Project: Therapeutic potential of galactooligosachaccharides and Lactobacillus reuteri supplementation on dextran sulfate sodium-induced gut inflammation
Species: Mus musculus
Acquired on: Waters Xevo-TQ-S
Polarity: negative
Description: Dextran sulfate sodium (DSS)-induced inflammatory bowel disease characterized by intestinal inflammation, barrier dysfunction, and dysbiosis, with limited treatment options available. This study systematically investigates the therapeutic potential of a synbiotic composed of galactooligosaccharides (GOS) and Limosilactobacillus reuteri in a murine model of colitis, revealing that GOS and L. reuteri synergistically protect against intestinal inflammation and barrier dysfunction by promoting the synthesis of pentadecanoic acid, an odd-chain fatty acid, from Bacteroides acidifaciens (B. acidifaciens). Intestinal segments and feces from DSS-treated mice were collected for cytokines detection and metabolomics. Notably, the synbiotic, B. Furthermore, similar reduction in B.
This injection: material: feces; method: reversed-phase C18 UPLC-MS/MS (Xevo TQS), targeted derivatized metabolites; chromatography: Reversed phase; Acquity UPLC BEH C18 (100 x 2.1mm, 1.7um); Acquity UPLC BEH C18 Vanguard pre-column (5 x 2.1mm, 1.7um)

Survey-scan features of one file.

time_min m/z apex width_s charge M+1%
3.44 328.000 1.1e4 2 - -
3.47 242.000 2.3e5 6 - -
3.50 238.000 2.1e6 5 - -
3.57 328.000 7.0e3 1 - -
3.61 328.000 1.1e4 4 - -
3.73 238.000 1.5e4 3 - -
3.87 238.000 5.1e3 1 - -
